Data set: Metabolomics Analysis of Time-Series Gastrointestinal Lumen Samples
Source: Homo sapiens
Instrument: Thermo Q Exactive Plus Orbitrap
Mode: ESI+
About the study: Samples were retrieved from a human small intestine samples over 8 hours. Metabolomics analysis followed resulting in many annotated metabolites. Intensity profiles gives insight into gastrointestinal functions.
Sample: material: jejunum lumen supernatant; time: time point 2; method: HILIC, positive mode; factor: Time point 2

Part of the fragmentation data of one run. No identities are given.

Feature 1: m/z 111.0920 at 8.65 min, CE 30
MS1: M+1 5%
{70.0653, 23} {111.0920, 100}

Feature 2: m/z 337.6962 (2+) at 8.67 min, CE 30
{60.0447, 25} {86.0966, 100} {132.1022, 50} {217.0825, 9} {258.1513, 37} {402.2113, 10}
{430.2060, 15} {458.3098, 10} {515.2957, 26} {543.2896, 35}

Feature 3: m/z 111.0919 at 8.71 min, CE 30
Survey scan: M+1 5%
{70.0653, 22} {111.0919, 100}

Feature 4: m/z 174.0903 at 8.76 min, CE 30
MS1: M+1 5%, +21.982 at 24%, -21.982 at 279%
{156.0796, 100} {157.0636, 41} {174.0901, 21}

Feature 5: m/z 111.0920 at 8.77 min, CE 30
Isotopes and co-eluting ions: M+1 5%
{70.0653, 22} {111.0919, 100}

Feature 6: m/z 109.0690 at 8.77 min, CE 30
{63.0635, 100} {91.0584, 16} {109.0692, 4}

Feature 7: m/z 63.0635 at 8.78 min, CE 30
{63.0635, 100}

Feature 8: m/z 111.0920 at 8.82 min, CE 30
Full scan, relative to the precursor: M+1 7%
{70.0653, 21} {111.0919, 100}

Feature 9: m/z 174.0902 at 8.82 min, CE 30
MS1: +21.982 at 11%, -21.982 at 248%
{58.0898, 9} {156.0796, 100} {157.0638, 58} {174.0906, 36}

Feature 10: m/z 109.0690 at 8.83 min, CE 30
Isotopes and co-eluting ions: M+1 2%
{63.0635, 100} {91.0584, 13} {109.0691, 6}

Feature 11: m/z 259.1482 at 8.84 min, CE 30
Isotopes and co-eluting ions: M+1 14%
{50.1057, 73} {69.0790, 75} {73.1432, 79} {80.2773, 90} {176.5523, 100} {203.6978, 99}

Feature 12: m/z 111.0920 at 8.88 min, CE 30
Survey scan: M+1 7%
{70.0653, 21} {111.0920, 100}
